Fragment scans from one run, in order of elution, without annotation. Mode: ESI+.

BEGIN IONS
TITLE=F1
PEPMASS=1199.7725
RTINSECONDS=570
226.948 11
420.877 4
430.856 4
560.494 4
668.849 4
725.520 11
725.565 13
726.584 5
731.405 4
832.780 4
1197.715 7
1197.790 5
1199.772 100
END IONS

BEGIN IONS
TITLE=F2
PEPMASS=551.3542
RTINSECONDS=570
218.920 5
230.156 4
298.344 10
299.346 4
355.054 4
465.245 5
549.451 4
551.353 100
END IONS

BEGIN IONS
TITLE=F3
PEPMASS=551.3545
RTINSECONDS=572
271.151 4
287.145 3
298.363 6
338.406 3
431.184 3
549.451 6
551.353 100
END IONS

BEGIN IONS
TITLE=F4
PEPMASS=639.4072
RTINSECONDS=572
135.003 7
154.035 3
158.967 12
159.047 3
200.921 3
200.950 6
226.927 5
226.951 5
246.105 3
270.962 3
283.230 3
283.264 9
336.930 4
636.430 3
637.408 3
639.407 100
END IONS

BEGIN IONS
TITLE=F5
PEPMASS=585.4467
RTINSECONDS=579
135.000 15
135.092 4
158.960 5
176.997 5
200.944 7
217.939 4
226.954 10
244.978 12
269.252 4
270.980 4
282.270 4
300.303 5
301.208 4
305.190 5
381.002 5
529.384 8
530.381 8
585.445 100
END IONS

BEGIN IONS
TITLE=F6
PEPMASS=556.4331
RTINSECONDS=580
128.071 84
129.077 9
158.965 10
165.091 100
166.094 10
200.953 4
216.924 16
218.924 4
226.951 15
554.418 9
END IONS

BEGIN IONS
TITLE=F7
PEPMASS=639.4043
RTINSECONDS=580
135.002 5
159.970 7
176.064 5
200.954 15
216.916 7
226.954 13
251.234 5
283.235 10
301.140 6
311.271 5
424.309 6
437.210 5
553.285 5
574.447 5
574.518 13
575.515 6
586.478 5
637.355 6
637.414 5
637.497 9
639.404 100
END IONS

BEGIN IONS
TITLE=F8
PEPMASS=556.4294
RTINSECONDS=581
114.054 8
128.072 100
129.077 4
148.932 4
158.968 15
165.089 97
166.095 16
200.949 5
205.115 4
216.924 14
226.951 18
553.414 9
554.403 6
END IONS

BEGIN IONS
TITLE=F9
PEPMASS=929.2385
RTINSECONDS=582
223.067 6
225.060 4
226.949 7
285.008 3
299.063 8
300.063 6
301.063 6
355.070 18
356.067 9
357.065 10
359.021 8
360.014 4
361.026 5
371.098 7
372.096 8
373.099 4
429.085 5
430.093 5
431.086 4
447.119 4
725.561 7
929.229 100
END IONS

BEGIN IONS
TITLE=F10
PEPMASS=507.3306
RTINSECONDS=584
155.066 4
234.046 4
339.141 4
507.328 100
END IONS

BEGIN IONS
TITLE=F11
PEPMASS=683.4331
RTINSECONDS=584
135.001 6
158.958 8
200.946 5
216.920 21
226.954 16
270.977 4
273.094 4
340.266 5
341.068 4
345.037 4
346.012 4
544.248 8
545.281 8
546.289 7
551.327 4
615.150 22
616.068 6
616.127 10
617.143 9
618.132 5
681.538 4
683.433 100
END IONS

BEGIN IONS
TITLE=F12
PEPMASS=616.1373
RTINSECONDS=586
167.056 9
168.055 4
169.052 4
239.094 11
240.095 8
241.091 11
285.007 7
286.007 6
287.005 9
288.007 4
299.059 6
300.059 7
301.058 11
302.059 6
355.067 4
356.068 8
357.065 17
358.065 13
359.065 7
420.992 5
421.990 5
616.137 100
END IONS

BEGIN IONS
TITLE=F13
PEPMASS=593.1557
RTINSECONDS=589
167.052 35
226.943 16
239.095 100
240.095 16
241.089 25
267.011 15
269.976 14
282.994 13
285.009 82
286.010 34
299.050 52
300.062 19
301.055 26
303.022 50
304.023 18
344.981 16
355.071 95
356.061 70
415.038 12
416.034 13
418.993 22
420.005 20
END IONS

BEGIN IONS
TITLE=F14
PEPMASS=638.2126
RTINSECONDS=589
106.964 5
158.940 7
158.962 18
158.993 7
200.947 7
216.944 6
226.911 6
226.951 100
227.956 11
283.262 10
284.264 7
286.223 6
299.125 11
301.137 6
311.298 13
362.865 5
368.989 5
635.117 6
636.248 5
END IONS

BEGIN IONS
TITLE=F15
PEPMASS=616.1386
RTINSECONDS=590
167.056 27
168.056 13
169.054 10
239.093 24
240.091 19
241.092 25
285.011 10
286.010 16
287.007 23
288.006 12
299.058 16
300.061 15
301.058 24
302.050 10
355.069 9
356.064 18
357.065 33
358.062 19
359.066 17
420.989 9
422.992 9
616.139 100
END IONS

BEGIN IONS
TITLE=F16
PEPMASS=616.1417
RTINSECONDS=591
167.057 25
168.057 12
169.054 11
239.096 28
240.095 27
241.091 26
285.011 13
286.007 19
287.006 34
299.055 13
300.058 14
301.057 39
302.057 14
303.016 10
355.071 17
356.071 21
357.066 46
358.066 42
359.060 19
420.984 17
421.988 14
616.139 100
END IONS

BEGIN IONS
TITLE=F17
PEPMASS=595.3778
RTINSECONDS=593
148.005 4
158.965 10
167.057 5
200.952 7
226.951 10
243.114 5
283.267 5
285.016 6
287.005 4
299.051 5
311.293 6
312.291 4
312.323 5
324.900 4
340.328 5
355.055 7
397.320 4
595.377 100
END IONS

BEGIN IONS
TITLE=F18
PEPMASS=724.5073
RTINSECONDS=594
542.493 5
588.531 28
589.534 13
685.434 100
686.436 35
687.439 5
END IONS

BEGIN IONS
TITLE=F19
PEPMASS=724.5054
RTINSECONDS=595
588.530 34
589.532 13
685.434 100
686.437 35
687.450 5
END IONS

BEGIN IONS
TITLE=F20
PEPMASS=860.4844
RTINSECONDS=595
158.963 45
198.131 6
226.950 100
227.956 5
294.932 5
588.529 18
589.539 9
725.550 5
END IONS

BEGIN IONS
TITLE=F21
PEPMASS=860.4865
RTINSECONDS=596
158.964 47
198.124 7
200.946 5
226.952 100
542.503 5
588.534 12
589.518 8
666.476 4
667.469 5
725.567 7
726.561 5
END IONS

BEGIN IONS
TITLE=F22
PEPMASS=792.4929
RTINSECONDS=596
130.062 13
132.110 9
135.003 15
146.977 9
158.963 100
184.067 10
200.954 10
218.915 10
226.949 81
244.981 15
336.929 9
542.487 30
543.488 15
544.266 12
588.471 11
588.534 43
589.537 23
666.469 20
667.486 22
725.550 17
726.566 17
727.567 11
END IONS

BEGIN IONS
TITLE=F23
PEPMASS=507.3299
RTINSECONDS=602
109.067 4
111.038 4
134.992 7
262.070 5
330.963 4
437.194 5
507.331 100
END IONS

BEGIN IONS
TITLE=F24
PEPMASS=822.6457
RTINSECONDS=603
135.004 2
158.126 2
158.964 3
164.119 2
184.073 3
200.951 6
226.950 12
229.197 2
244.977 2
246.139 3
252.271 2
264.280 3
270.982 3
276.932 2
284.910 2
368.917 2
498.911 2
542.237 2
591.575 2
685.431 5
759.481 2
822.647 100
END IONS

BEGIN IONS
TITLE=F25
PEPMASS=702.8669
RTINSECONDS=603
158.965 16
184.074 100
185.079 10
226.885 4
226.952 71
362.927 7
END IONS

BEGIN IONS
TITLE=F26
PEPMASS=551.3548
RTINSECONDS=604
107.047 4
127.040 3
135.009 5
176.980 3
213.015 5
214.011 3
216.916 3
226.953 4
246.104 4
264.240 4
264.272 4
265.268 4
465.251 5
551.355 100
END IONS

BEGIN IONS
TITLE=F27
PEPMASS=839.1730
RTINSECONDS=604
135.001 4
158.961 9
223.061 8
224.061 4
225.045 6
226.951 65
285.001 5
288.006 4
294.938 10
297.087 4
299.061 16
301.055 5
355.071 10
356.073 10
357.067 9
359.030 4
360.030 5
361.027 4
362.927 18
373.082 4
430.918 9
839.176 100
END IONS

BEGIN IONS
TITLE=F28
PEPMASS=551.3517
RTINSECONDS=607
134.019 4
135.005 7
149.060 4
200.058 5
218.904 4
218.925 4
264.265 5
425.215 6
518.465 4
549.324 4
549.473 4
551.350 100
END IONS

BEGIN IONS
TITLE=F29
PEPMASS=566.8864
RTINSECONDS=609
109.103 4
158.966 63
226.949 100
264.261 24
266.292 8
282.280 5
283.258 4
284.289 16
312.317 6
565.378 8
END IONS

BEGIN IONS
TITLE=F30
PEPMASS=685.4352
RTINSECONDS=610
120.985 2
128.960 3
134.998 2
158.966 4
206.891 3
216.918 6
226.920 3
226.952 5
240.093 3
270.984 3
299.046 3
304.999 2
357.066 3
359.018 3
413.998 3
559.434 2
683.202 2
683.287 4
683.437 46
683.559 4
685.433 100
END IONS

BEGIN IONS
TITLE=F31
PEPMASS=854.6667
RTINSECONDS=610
135.000 5
146.975 4
174.960 4
177.000 4
184.886 5
200.951 4
216.927 11
226.949 17
243.948 8
244.924 4
270.977 11
310.922 3
336.936 5
342.919 5
378.926 4
380.954 6
383.331 3
514.958 3
666.494 4
784.488 7
850.665 3
854.669 100
END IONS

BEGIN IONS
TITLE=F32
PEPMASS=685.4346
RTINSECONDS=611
123.114 3
135.001 3
158.967 5
160.042 3
200.959 3
216.915 3
218.916 4
225.048 5
226.954 10
270.981 4
352.904 3
682.567 3
683.291 3
683.437 70
683.537 3
685.433 100
END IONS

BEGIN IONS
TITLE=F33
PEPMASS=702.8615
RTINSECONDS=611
125.001 6
158.965 25
184.074 100
185.069 5
226.897 5
226.950 81
294.936 9
362.919 6
632.557 25
633.558 10
634.538 5
END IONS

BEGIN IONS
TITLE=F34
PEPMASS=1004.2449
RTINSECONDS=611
223.063 4
226.952 8
239.089 3
299.064 7
300.063 4
301.059 3
355.067 11
356.068 9
357.064 8
358.067 4
359.028 5
360.029 3
361.022 4
371.094 4
372.100 6
373.085 6
429.084 4
430.905 3
431.091 5
446.124 3
1002.706 5
1004.243 100
END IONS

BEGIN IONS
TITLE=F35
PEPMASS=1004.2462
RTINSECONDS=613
223.070 2
226.948 13
299.065 7
301.060 3
355.072 12
356.063 9
357.059 7
358.061 2
359.024 5
360.033 4
361.032 6
362.021 2
371.103 6
372.099 3
373.083 5
429.089 4
431.084 5
445.121 3
446.122 3
447.123 3
1002.710 4
1004.246 100
END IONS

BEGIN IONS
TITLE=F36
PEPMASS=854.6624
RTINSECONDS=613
158.963 4
166.951 3
216.915 6
218.927 3
226.915 4
226.955 12
243.945 5
244.001 3
244.978 5
270.985 3
310.926 4
336.935 3
358.901 3
378.915 3
379.897 3
420.880 3
447.912 3
583.475 3
783.655 3
784.461 3
784.494 6
854.666 100
END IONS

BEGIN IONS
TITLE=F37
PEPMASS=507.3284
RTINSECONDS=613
149.008 5
176.068 5
348.020 5
438.273 5
505.309 6
507.322 100
END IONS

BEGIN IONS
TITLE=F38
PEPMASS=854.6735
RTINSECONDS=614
158.962 8
174.949 3
216.914 5
218.925 5
226.952 25
243.937 5
270.967 3
310.924 5
311.007 3
326.126 3
336.923 5
362.925 5
380.941 4
448.932 3
542.474 3
666.469 5
784.455 5
784.487 7
785.492 4
851.651 4
851.727 4
854.669 100
END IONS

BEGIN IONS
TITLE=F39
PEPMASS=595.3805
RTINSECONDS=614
120.983 3
135.001 3
135.123 3
158.963 5
172.068 3
200.947 8
226.943 4
226.959 5
264.270 4
325.223 4
529.290 3
593.377 4
595.381 100
END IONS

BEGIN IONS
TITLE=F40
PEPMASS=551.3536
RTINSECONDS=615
125.060 4
171.058 3
199.132 3
216.090 3
216.905 4
294.989 4
298.361 5
349.199 4
414.984 4
465.259 5
551.351 100
END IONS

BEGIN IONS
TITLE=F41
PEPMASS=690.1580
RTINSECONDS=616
167.054 7
168.054 5
169.054 4
225.040 8
226.045 7
227.044 5
239.095 12
240.095 9
241.091 9
299.055 5
301.059 5
356.064 7
357.065 10
358.062 7
359.029 12
360.027 14
361.025 26
362.024 15
363.023 5
431.085 10
432.088 10
690.158 100
END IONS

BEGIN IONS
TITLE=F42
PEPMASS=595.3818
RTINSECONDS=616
158.966 10
162.060 3
187.009 3
196.012 3
226.955 10
232.959 3
252.967 3
258.922 4
274.907 3
285.022 3
324.891 6
340.361 5
509.277 3
595.382 100
END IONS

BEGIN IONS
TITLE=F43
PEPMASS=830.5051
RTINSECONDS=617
184.051 10
184.071 13
200.953 21
216.922 31
218.927 14
226.950 60
270.979 12
282.270 9
294.938 9
352.874 11
352.902 15
354.887 8
362.877 8
362.933 10
420.888 10
526.219 28
526.262 100
527.257 21
528.249 10
652.614 10
653.624 8
830.494 79
END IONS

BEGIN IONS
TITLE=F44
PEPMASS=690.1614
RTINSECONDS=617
167.055 9
225.044 8
226.043 5
227.038 7
239.094 11
240.098 6
241.092 8
285.010 5
300.064 4
301.063 5
356.073 6
357.071 8
358.069 6
359.028 12
360.030 13
361.026 24
362.025 12
363.015 5
430.088 5
431.087 8
432.084 7
690.160 100
END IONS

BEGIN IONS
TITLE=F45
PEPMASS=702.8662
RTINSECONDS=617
158.965 17
184.072 100
185.078 9
226.952 72
362.913 8
632.559 5
END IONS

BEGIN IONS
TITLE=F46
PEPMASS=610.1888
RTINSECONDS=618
135.005 42
167.060 35
200.949 100
221.083 10
225.045 19
239.064 13
239.095 79
264.269 20
270.977 16
285.011 52
287.011 14
299.063 46
300.071 27
303.019 17
336.934 13
355.070 91
356.072 24
357.074 15
373.081 15
374.073 10
418.983 22
544.266 23
END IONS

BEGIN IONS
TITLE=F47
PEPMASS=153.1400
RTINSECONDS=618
98.090 10
111.086 6
125.092 5
125.113 14
153.138 100
END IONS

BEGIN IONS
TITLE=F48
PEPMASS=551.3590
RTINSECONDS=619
171.051 3
213.015 5
236.240 3
271.152 4
298.326 4
308.291 4
425.226 3
549.368 5
551.353 100
END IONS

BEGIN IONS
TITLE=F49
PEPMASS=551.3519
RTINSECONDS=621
135.000 8
264.263 6
349.169 5
391.222 4
416.242 4
551.352 100
END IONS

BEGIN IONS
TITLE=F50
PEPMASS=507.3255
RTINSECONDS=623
107.967 6
127.039 5
171.064 5
381.195 9
462.260 5
505.270 5
505.314 6
505.344 5
507.328 100
END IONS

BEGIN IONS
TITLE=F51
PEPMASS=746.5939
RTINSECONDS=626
135.000 15
158.964 14
200.954 40
216.921 6
226.951 20
270.981 32
336.843 4
336.920 10
338.958 6
404.910 12
544.272 9
678.435 4
678.513 12
678.605 100
679.428 4
679.597 24
680.606 10
681.655 5
709.374 5
743.533 4
743.603 6
END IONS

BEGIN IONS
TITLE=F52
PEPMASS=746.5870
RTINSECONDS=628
135.004 9
200.953 54
216.923 7
226.952 17
243.948 6
268.934 5
270.981 39
336.930 10
338.965 5
402.301 5
404.906 10
472.890 5
544.276 9
545.273 5
678.359 7
678.454 5
678.494 8
678.594 100
679.603 49
680.594 11
700.570 5
744.648 5
END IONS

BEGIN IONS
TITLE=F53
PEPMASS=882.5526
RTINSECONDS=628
158.963 21
200.951 6
226.952 100
227.954 6
270.967 8
336.934 7
362.926 8
404.919 4
406.955 9
430.912 6
472.911 10
474.921 6
542.908 4
678.599 18
END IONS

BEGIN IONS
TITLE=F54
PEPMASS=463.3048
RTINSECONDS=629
135.007 11
190.925 6
259.051 5
463.301 100
END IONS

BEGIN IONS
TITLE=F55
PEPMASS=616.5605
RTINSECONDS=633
134.018 4
158.030 4
158.949 4
170.056 4
216.916 7
226.921 4
241.091 4
285.012 7
286.014 5
357.068 5
363.283 5
375.026 5
421.975 4
422.225 4
514.023 5
545.265 4
616.559 100
END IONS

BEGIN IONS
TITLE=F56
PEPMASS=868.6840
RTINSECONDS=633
134.998 5
158.963 6
200.949 6
226.950 40
268.944 5
294.932 5
324.896 6
326.896 4
336.926 4
362.916 10
389.961 5
392.875 5
394.880 4
430.916 5
457.285 4
463.217 7
530.246 4
598.862 5
666.480 8
743.459 5
865.637 4
868.687 100
END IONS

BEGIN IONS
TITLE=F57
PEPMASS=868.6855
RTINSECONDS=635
134.989 2
135.010 2
135.120 2
158.961 8
176.068 3
226.951 25
311.995 2
336.915 5
362.914 6
394.881 4
430.907 3
439.852 2
544.252 3
619.473 3
620.462 3
804.535 3
808.507 3
831.881 2
865.650 4
866.678 3
868.684 100
END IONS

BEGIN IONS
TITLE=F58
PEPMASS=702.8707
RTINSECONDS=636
125.003 4
158.966 20
184.072 77
185.075 7
226.953 100
294.942 5
362.925 6
END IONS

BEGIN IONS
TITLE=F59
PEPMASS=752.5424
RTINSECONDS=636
184.071 17
216.928 6
226.947 6
616.418 5
616.563 100
617.569 56
618.570 11
683.435 7
709.218 6
709.383 42
710.390 20
711.375 26
712.362 8
712.410 4
713.410 5
END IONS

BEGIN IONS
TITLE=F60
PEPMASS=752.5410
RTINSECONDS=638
158.964 7
184.077 10
218.919 4
226.944 7
616.458 5
616.567 74
617.567 29
618.562 9
709.238 7
709.382 100
710.382 47
711.384 55
712.384 24
713.394 7
750.417 5
END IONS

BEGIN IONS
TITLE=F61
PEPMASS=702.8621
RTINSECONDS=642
158.964 18
184.072 65
185.080 4
226.951 100
227.952 5
294.928 8
362.921 6
END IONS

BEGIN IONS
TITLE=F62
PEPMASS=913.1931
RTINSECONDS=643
200.946 9
223.063 14
224.061 7
226.951 34
298.026 7
299.053 14
300.064 14
301.064 7
336.928 9
341.013 7
355.067 32
356.070 11
357.046 6
357.079 12
359.030 14
360.032 7
361.018 8
371.091 8
374.103 8
404.926 7
430.901 12
913.195 100
END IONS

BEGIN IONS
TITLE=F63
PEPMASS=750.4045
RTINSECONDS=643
135.003 14
158.967 12
162.047 7
184.067 16
216.920 11
217.004 7
226.947 17
270.974 28
299.133 6
544.268 11
616.468 8
616.564 52
617.555 12
678.584 6
679.591 8
709.378 100
710.248 7
710.357 36
710.379 38
711.378 62
712.324 6
712.388 9
END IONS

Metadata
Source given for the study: animalia
Mass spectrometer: maXis
Preparation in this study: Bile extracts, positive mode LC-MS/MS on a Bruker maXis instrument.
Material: bile
Method: positive mode LC-MS/MS, maXis
Dataset: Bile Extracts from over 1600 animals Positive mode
